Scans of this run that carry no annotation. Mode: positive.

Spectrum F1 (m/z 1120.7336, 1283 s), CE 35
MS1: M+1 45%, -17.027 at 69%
554.142(978)
654.312(2408)
739.567(1345)
777.912(2954)
784.353(3582)
818.058(937)
870.433(2040)
877.589(2749)
878.372(4856)
879.454(3816)
889.987(1738)
914.401(1219)
940.148(1582)
974.135(1141)
980.413(1047)
981.389(966)
989.687(7251)
1006.777(1254)
1007.780(1653)
1077.521(1310)
1092.896(992)
1093.691(10000)

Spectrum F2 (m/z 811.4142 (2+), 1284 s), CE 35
665.776(599)
666.437(752)
667.096(320)
680.141(4893)
681.019(1224)
722.747(1392)
723.662(321)
727.647(535)
736.637(10000)
737.478(2756)
788.170(1871)
788.910(502)
793.335(797)
801.865(496)
994.358(429)
1065.473(658)
1066.497(687)
1164.608(1731)
1165.610(1376)
1166.638(509)
1221.598(812)
1222.614(340)

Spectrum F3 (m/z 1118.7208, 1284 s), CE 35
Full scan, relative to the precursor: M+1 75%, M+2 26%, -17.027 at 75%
463.117(4229)
500.602(6348)
794.081(5996)
820.175(3135)
913.098(1378)
920.058(2686)
956.340(1394)
987.606(3281)
1069.531(10000)
1078.568(4414)
1094.934(7549)

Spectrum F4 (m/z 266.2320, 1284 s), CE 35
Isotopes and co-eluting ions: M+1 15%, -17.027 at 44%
138.128(348)
140.160(221)
166.027(994)
167.020(874)
174.134(546)
178.225(593)
192.146(219)
195.059(326)
202.054(6338)
202.998(267)
220.108(206)
221.209(334)
223.036(623)
225.278(320)
235.048(202)
238.021(10000)
249.071(8535)
250.020(611)
251.050(3953)

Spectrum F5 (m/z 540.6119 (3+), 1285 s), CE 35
175.199(950)
219.363(10000)
309.846(2007)
327.112(6553)
334.786(4934)
351.138(3196)
366.727(1627)
426.431(2344)
458.580(1052)
471.769(1537)
480.435(3250)
497.624(2937)
505.189(5972)
513.662(3438)
515.014(3337)
522.376(5376)
524.250(927)
525.230(3091)
527.561(3423)
736.344(8857)
768.063(1070)
868.567(1481)

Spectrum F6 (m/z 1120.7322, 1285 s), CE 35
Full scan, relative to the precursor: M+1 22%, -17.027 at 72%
545.497(1221)
643.917(3262)
682.337(853)
684.524(451)
722.291(1118)
767.070(682)
777.651(1925)
804.293(1675)
835.632(865)
869.762(2041)
877.702(2537)
878.314(2119)
879.004(766)
879.697(462)
889.892(2365)
945.425(2257)
988.158(1606)
989.993(10000)
999.083(1523)
1010.797(1049)
1093.542(894)
1102.462(489)

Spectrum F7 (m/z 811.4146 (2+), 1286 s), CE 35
666.219(1492)
679.794(2493)
680.527(3916)
722.701(1077)
723.407(354)
728.077(487)
736.330(5610)
737.050(10000)
788.237(1776)
788.999(673)
793.568(1464)
801.657(544)
802.305(456)
994.433(370)
995.511(361)
1065.432(891)
1066.487(534)
1164.521(1379)
1165.562(1428)
1166.613(478)
1221.657(718)
1222.592(654)

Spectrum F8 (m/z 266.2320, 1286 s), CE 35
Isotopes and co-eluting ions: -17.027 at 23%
166.086(1165)
167.142(1058)
173.995(508)
202.042(5679)
220.081(224)
223.007(226)
224.926(463)
238.034(10000)
239.119(296)
248.964(3372)
250.001(1267)
250.994(3340)
257.226(222)

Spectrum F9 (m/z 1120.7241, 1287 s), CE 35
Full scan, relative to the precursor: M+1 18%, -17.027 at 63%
500.540(1829)
654.362(1975)
665.784(1399)
678.620(1034)
734.412(1183)
765.819(2241)
801.569(1289)
805.207(4265)
811.536(1865)
863.900(1771)
889.985(2585)
912.430(1764)
964.800(1213)
976.888(1333)
989.983(10000)
994.366(6187)
1010.516(1080)
1022.487(1636)
1040.330(4133)
1062.485(2074)
1063.837(1549)
1093.629(2878)

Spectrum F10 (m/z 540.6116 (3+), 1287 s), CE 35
158.166(1236)
173.227(476)
175.161(838)
219.276(10000)
237.155(346)
285.107(1807)
297.367(526)
303.873(475)
327.489(572)
400.778(560)
427.147(654)
438.135(1097)
441.408(2081)
462.153(861)
484.987(411)
493.911(3340)
512.314(479)
513.472(714)
531.146(5635)
534.892(2861)
687.014(2462)
728.215(3943)

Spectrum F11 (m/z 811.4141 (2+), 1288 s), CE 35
666.148(1279)
666.908(419)
671.549(296)
680.185(5269)
680.988(1617)
722.746(1368)
728.127(405)
736.678(10000)
737.490(2910)
788.316(1553)
789.025(462)
793.282(446)
794.002(531)
801.778(452)
995.502(323)
1065.611(537)
1066.579(421)
1164.451(1067)
1165.508(1649)
1166.628(584)
1221.620(467)
1222.594(653)

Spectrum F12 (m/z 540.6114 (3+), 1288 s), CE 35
174.352(911)
189.087(2737)
219.117(10000)
236.968(3281)
293.926(1183)
351.301(1368)
360.061(511)
405.018(1646)
411.222(1166)
421.136(636)
435.473(842)
453.102(519)
483.127(1075)
500.321(1204)
511.094(1038)
522.101(1078)
523.024(735)
524.823(2808)
722.916(1333)
736.279(5015)
868.237(620)
869.316(736)

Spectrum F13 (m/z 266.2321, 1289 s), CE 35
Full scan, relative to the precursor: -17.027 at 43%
166.104(1305)
167.043(1008)
174.069(320)
175.157(225)
201.971(5361)
225.096(203)
238.062(10000)
251.098(2561)

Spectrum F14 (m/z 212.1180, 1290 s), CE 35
94.093(8521)
119.069(10000)
195.171(8706)

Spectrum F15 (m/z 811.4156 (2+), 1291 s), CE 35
665.826(629)
666.462(703)
680.090(4700)
680.925(839)
722.397(546)
723.128(855)
727.487(349)
736.599(10000)
737.432(1713)
787.894(743)
788.545(1193)
792.742(353)
793.350(392)
793.963(438)
801.784(626)
1065.478(587)
1066.530(468)
1164.540(1489)
1165.541(1068)
1166.549(296)
1221.529(595)
1222.527(505)

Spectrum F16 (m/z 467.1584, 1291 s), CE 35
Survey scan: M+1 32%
179.081(273)
308.054(10000)

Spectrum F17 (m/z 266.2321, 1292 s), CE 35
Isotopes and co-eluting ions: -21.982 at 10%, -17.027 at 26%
166.043(995)
167.078(521)
174.058(802)
202.081(6187)
202.984(734)
222.041(341)
223.089(555)
225.248(266)
238.042(10000)
239.188(304)
249.049(7417)
250.252(944)
251.144(4160)

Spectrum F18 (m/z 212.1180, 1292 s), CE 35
94.137(8740)
119.095(10000)
195.105(8335)

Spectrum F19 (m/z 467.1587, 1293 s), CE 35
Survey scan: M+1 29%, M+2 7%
179.063(300)
308.077(10000)

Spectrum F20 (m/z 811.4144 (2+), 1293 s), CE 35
666.170(1292)
680.174(4504)
680.941(1544)
722.803(991)
723.575(363)
727.906(302)
728.644(371)
736.691(10000)
737.520(2788)
788.222(1361)
788.960(654)
793.616(1099)
801.816(668)
994.390(360)
995.510(303)
1065.489(734)
1066.411(696)
1164.500(957)
1165.584(1624)
1166.616(391)
1221.659(530)
1222.545(668)

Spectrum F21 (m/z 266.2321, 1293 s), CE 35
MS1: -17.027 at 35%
138.150(379)
166.143(1143)
167.124(856)
174.114(605)
202.119(5225)
203.085(449)
222.994(478)
225.228(277)
230.107(379)
238.029(10000)
239.125(488)
242.822(213)
249.194(8184)
250.024(1068)
251.021(3154)
259.140(279)

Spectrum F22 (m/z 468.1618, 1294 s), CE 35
179.104(320)
180.105(204)
308.079(10000)
309.089(7876)

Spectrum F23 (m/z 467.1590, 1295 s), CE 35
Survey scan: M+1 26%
179.082(278)
308.091(10000)

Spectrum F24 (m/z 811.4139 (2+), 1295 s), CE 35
308.183(287)
666.184(1527)
680.196(5444)
680.954(1082)
722.438(560)
723.135(1185)
727.679(437)
736.726(10000)
737.494(2800)
788.477(2747)
793.138(722)
793.927(619)
802.443(288)
995.420(415)
1065.585(747)
1066.516(840)
1164.679(1385)
1165.653(1744)
1166.618(512)
1221.513(558)
1222.503(787)
1223.604(304)

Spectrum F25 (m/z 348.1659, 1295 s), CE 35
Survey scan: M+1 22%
112.140(267)
157.200(255)
158.152(464)
174.106(1906)
201.140(3811)
269.207(249)
273.132(5234)
288.115(564)
300.125(229)
317.076(10000)
330.202(6958)
331.277(4443)

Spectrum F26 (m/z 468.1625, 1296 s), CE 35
179.038(411)
308.059(10000)
309.079(8496)

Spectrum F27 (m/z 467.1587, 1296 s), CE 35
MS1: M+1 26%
179.169(301)
308.068(10000)

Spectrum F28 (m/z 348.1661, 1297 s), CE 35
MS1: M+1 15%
158.199(330)
159.119(204)
201.084(2976)
256.213(202)
273.187(4751)
288.081(635)
289.194(219)
299.093(409)
317.131(10000)
330.158(5962)
331.220(4185)

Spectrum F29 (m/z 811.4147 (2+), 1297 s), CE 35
666.187(1068)
667.096(491)
680.199(4092)
681.031(1538)
722.860(1033)
728.423(331)
736.762(10000)
737.573(3745)
788.293(1259)
789.015(894)
793.516(1361)
794.437(327)
801.904(547)
994.366(329)
995.516(328)
1065.411(474)
1066.497(690)
1164.612(771)
1165.603(1818)
1166.505(470)
1221.643(408)
1222.624(686)

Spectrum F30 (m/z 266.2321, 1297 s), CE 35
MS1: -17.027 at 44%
137.879(396)
166.039(2159)
167.120(1017)
174.040(417)
195.173(377)
202.024(5522)
203.110(407)
220.974(370)
223.084(331)
238.054(10000)
239.112(918)
248.283(960)
249.177(4062)
251.097(3379)

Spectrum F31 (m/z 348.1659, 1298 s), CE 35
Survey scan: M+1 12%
157.086(389)
158.190(267)
159.195(249)
174.125(1653)
175.097(333)
201.253(3616)
273.262(4512)
288.131(534)
299.190(260)
300.074(228)
317.101(10000)
330.129(6973)
331.169(5073)

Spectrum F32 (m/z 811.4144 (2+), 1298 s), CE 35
308.208(333)
665.823(660)
666.667(1167)
680.066(4731)
681.085(1154)
722.739(1406)
727.831(440)
736.688(10000)
737.473(2654)
788.142(2294)
789.207(612)
793.254(763)
794.297(401)
801.611(412)
995.468(325)
1065.455(696)
1066.515(759)
1164.573(1290)
1165.568(1343)
1166.575(458)
1221.583(623)
1222.519(601)

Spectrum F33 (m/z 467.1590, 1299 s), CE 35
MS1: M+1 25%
179.041(329)
308.088(10000)

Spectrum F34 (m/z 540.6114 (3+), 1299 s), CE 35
253.262(1917)
346.962(1614)
394.096(1958)
406.048(693)
467.560(1039)
479.969(2683)
493.932(1686)
499.921(914)
506.574(1980)
513.246(1505)
522.484(10000)
524.933(2710)
525.704(789)
736.492(626)

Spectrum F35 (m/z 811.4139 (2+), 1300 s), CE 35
308.161(214)
666.102(1434)
680.098(4939)
680.982(1102)
722.642(1351)
727.677(389)
728.433(276)
736.572(10000)
737.427(1897)
787.899(820)
788.547(1222)
793.569(720)
801.689(584)
994.466(294)
1065.499(710)
1066.429(508)
1164.504(1467)
1165.564(993)
1166.614(340)
1221.579(692)
1222.574(545)
1223.680(233)

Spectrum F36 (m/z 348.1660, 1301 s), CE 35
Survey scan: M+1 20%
157.199(272)
158.190(281)
159.111(354)
174.024(1808)
175.129(378)
201.165(3804)
270.234(222)
273.087(4883)
288.277(688)
299.280(271)
313.045(247)
317.170(10000)
330.152(7236)
331.225(4844)

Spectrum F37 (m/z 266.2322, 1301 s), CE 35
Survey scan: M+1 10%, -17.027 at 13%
166.087(1078)
167.183(457)
174.204(798)
192.016(318)
194.789(225)
202.067(6133)
203.134(350)
222.169(208)
222.995(428)
225.193(829)
238.014(10000)
248.037(498)
249.072(2161)
250.843(3508)

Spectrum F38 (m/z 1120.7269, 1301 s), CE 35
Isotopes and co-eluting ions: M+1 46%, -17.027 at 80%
608.442(1101)
620.549(2445)
633.130(1893)
678.049(1116)
770.345(1418)
784.205(938)
811.240(6899)
819.776(2788)
836.770(710)
878.138(2128)
879.438(2184)
890.185(3708)
912.419(620)
948.424(1166)
964.669(1120)
989.955(10000)
1007.616(8657)
1010.903(856)
1072.089(2327)
1077.451(5396)
1092.487(1181)
1093.624(6816)

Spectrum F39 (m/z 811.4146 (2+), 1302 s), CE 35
666.088(946)
679.840(2551)
680.492(3108)
722.645(1234)
723.505(344)
727.704(421)
728.366(338)
736.633(10000)
737.618(1456)
788.111(1587)
788.866(597)
793.041(376)
794.059(486)
801.852(586)
994.385(358)
1065.415(631)
1066.510(391)
1164.499(1552)
1165.616(1043)
1166.541(412)
1221.556(574)
1222.592(327)

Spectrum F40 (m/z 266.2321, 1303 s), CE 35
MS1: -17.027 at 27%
166.155(1500)
167.099(1177)
174.043(663)
202.076(4609)
203.175(350)
207.159(211)
225.115(305)
237.920(10000)
248.156(550)
249.076(2061)
250.017(1289)
251.051(2661)

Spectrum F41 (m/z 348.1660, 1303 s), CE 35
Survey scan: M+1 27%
157.072(354)
158.142(351)
159.132(228)
174.169(1903)
201.145(4050)
270.272(215)
273.128(5254)
288.018(729)
299.284(228)
300.188(276)
317.126(10000)
330.146(7573)
331.128(4219)

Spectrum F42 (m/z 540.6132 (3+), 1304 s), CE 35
214.312(919)
221.093(3354)
303.211(1238)
304.304(912)
327.177(1400)
330.374(778)
349.433(1043)
442.326(1339)
458.495(858)
460.237(2900)
463.710(897)
481.153(2656)
482.332(1156)
491.224(3389)
497.885(1089)
521.950(970)
523.104(1075)
525.197(2338)
565.701(1401)
680.441(1639)
736.459(10000)
994.305(1569)

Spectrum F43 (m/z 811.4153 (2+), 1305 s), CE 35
666.112(1066)
666.880(309)
680.122(4773)
680.991(1073)
722.669(1072)
723.427(306)
727.668(632)
736.636(10000)
737.463(2024)
787.944(685)
788.602(1384)
793.180(695)
794.035(584)
801.919(723)
994.414(301)
1065.481(696)
1066.450(518)
1164.519(1177)
1165.579(1448)
1221.624(540)
1222.620(699)
1223.572(294)

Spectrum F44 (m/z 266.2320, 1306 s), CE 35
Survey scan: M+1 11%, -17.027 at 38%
138.178(434)
166.127(1095)
166.977(743)
173.972(511)
175.203(348)
192.163(220)
194.174(259)
195.090(454)
202.019(4890)
203.228(519)
207.140(289)
223.133(286)
225.162(452)
237.971(10000)
239.027(241)
249.222(1733)
251.112(3091)

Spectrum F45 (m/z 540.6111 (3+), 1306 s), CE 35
221.771(5024)
271.138(917)
368.372(1317)
401.137(2217)
408.414(749)
440.364(2455)
447.162(1954)
448.785(9019)
460.165(5293)
461.401(2766)
482.047(4260)
491.141(6616)
497.944(3955)
506.721(2357)
509.868(2499)
520.591(1582)
522.461(1190)
523.442(4756)
599.276(2128)
736.382(7168)
736.984(10000)
942.468(1853)

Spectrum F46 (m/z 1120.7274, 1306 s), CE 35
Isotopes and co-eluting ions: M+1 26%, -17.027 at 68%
390.113(818)
545.510(783)
733.553(1019)
734.183(1016)
742.570(750)
758.039(2910)
778.029(5405)
781.198(1016)
857.743(814)
878.066(2810)
879.641(995)
889.513(884)
890.193(3638)
900.331(1488)
948.799(882)
960.280(797)
989.991(10000)
994.789(1630)
1007.540(1830)
1010.432(1158)
1077.743(826)
1093.730(2167)

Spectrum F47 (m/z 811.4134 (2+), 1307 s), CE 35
666.189(1323)
666.914(508)
679.868(2007)
680.520(3396)
722.818(1516)
723.549(335)
728.135(533)
736.720(10000)
737.553(1896)
788.236(1318)
788.966(581)
793.159(627)
793.955(418)
802.247(312)
994.442(421)
1065.517(657)
1066.507(438)
1164.516(982)
1165.494(1334)
1166.470(532)
1221.603(512)
1222.600(778)

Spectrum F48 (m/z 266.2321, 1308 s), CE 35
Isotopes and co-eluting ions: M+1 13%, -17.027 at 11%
131.091(212)
136.139(439)
137.936(441)
166.177(525)
167.184(598)
174.012(687)
194.908(399)
202.071(4832)
203.024(380)
210.164(215)
221.156(212)
223.066(509)
225.168(226)
237.947(10000)
239.060(298)
248.172(593)
249.145(885)
250.178(708)
251.018(3335)

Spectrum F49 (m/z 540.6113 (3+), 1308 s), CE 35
168.411(900)
255.826(977)
355.927(1522)
393.030(1328)
460.259(2354)
461.356(1652)
477.086(807)
480.933(3552)
481.576(630)
482.326(1091)
497.640(1157)
504.987(974)
507.310(2158)
509.764(1779)
511.332(916)
522.229(737)
582.955(1865)
626.964(1068)
736.343(10000)
737.057(5791)
746.121(1224)
936.565(1124)

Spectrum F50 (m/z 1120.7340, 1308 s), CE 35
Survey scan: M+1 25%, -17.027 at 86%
651.420(1078)
765.324(1155)
784.264(1122)
796.379(1389)
812.341(4758)
878.219(10000)
879.250(2817)
880.288(2103)
890.396(1658)
961.958(9536)
990.028(5371)
994.923(1473)
1007.621(2700)
1010.794(9126)
1030.546(917)
1035.621(1393)
1036.312(6187)
1062.974(2498)
1075.101(1760)
1077.756(1631)
1084.438(4453)
1093.840(7676)

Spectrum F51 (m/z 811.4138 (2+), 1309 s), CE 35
666.034(2041)
666.992(568)
679.757(2593)
680.471(5459)
722.757(1599)
723.507(397)
728.258(654)
736.355(5645)
736.974(10000)
737.914(378)
788.286(2396)
789.272(463)
793.562(1183)
801.861(450)
994.480(432)
1065.564(855)
1066.577(809)
1164.549(1454)
1165.499(1742)
1166.505(677)
1221.640(666)
1222.595(750)

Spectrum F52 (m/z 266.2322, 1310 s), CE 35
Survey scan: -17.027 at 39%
120.075(214)
136.067(1399)
137.114(1118)
138.057(493)
166.200(639)
167.174(787)
174.111(798)
202.046(6367)
223.036(460)
225.080(365)
238.003(10000)
238.942(284)
248.093(604)
249.052(1312)
250.074(1100)
250.988(3232)

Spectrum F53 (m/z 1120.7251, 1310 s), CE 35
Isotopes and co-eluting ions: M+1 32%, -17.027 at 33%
431.988(1787)
534.853(1231)
654.922(2095)
679.112(1936)
708.400(1040)
777.863(2302)
779.673(1384)
863.731(1848)
870.170(1622)
879.177(1048)
890.192(1600)
923.142(1146)
970.096(1663)
989.991(10000)
994.606(4360)
1007.819(4910)
1009.866(2180)
1010.698(5942)
1034.489(931)
1077.787(1170)
1084.307(1277)
1093.654(5923)

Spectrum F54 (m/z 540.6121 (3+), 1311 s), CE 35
229.502(5840)
259.297(1782)
324.434(1364)
327.268(3328)
349.981(1196)
378.451(5005)
425.166(4021)
426.930(1304)
452.865(2365)
460.251(3684)
481.252(7075)
482.353(2230)
488.132(4771)
490.248(2086)
495.380(1963)
498.750(8086)
509.166(2448)
513.060(2418)
525.499(10000)
681.018(2966)
736.328(5752)
736.950(4297)

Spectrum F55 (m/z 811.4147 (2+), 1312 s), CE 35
666.094(1096)
667.080(317)
680.164(4424)
680.980(1357)
722.770(1169)
723.563(305)
727.636(355)
736.689(10000)
737.467(2231)
787.764(474)
788.521(1682)
793.290(525)
794.104(542)
801.421(267)
802.174(335)
1065.499(595)
1066.418(563)
1164.545(972)
1165.579(1562)
1166.563(564)
1221.647(587)
1222.573(573)

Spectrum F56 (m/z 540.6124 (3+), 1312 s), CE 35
275.172(2803)
327.307(3857)
371.597(1282)
376.445(10000)
426.260(2588)
438.128(1067)
439.282(824)
460.220(6421)
467.073(4805)
476.877(1185)
480.964(6265)
513.037(2428)
519.276(4548)
523.247(1676)
736.360(6270)

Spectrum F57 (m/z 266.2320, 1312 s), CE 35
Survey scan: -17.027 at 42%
136.058(3735)
137.161(1750)
138.008(428)
166.140(1333)
167.134(851)
174.026(935)
175.130(250)
186.870(486)
195.125(724)
197.088(215)
201.986(6143)
203.173(623)
217.946(331)
221.004(237)
222.875(325)
225.136(214)
234.056(671)
238.006(10000)
239.028(596)
243.194(319)
250.751(4995)
252.189(306)

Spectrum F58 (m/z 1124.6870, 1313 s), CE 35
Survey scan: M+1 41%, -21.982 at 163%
994.525(411)
995.648(870)
1037.837(236)
1038.705(367)
1065.715(5703)
1066.630(10000)
1095.758(206)
1096.713(428)
1105.759(1322)
1106.626(2661)

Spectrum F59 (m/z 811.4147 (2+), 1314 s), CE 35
666.130(1439)
680.179(5439)
681.005(1361)
722.712(1451)
723.472(409)
727.667(410)
728.415(428)
736.697(10000)
737.487(2510)
787.736(384)
788.590(1793)
793.072(615)
793.803(405)
801.848(378)
994.466(377)
1065.410(679)
1066.462(847)
1164.572(1635)
1165.575(1649)
1166.656(507)
1221.483(530)
1222.568(701)

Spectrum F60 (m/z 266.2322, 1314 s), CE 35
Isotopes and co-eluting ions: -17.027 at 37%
129.967(244)
152.006(358)
165.985(1543)
166.993(579)
174.044(695)
186.918(643)
202.107(5547)
203.221(248)
223.076(294)
225.085(532)
237.054(491)
238.021(10000)
238.987(224)
249.164(2120)
250.089(857)
251.025(3337)
252.188(284)

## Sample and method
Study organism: Brassica oleracea var. capitata
Acquired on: LTQ-FT (Thermo Fisher Scientific)
This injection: cultivar: Teruyoshi; organism: Brassica oleracea var. capitata; tissue: leaf
Study: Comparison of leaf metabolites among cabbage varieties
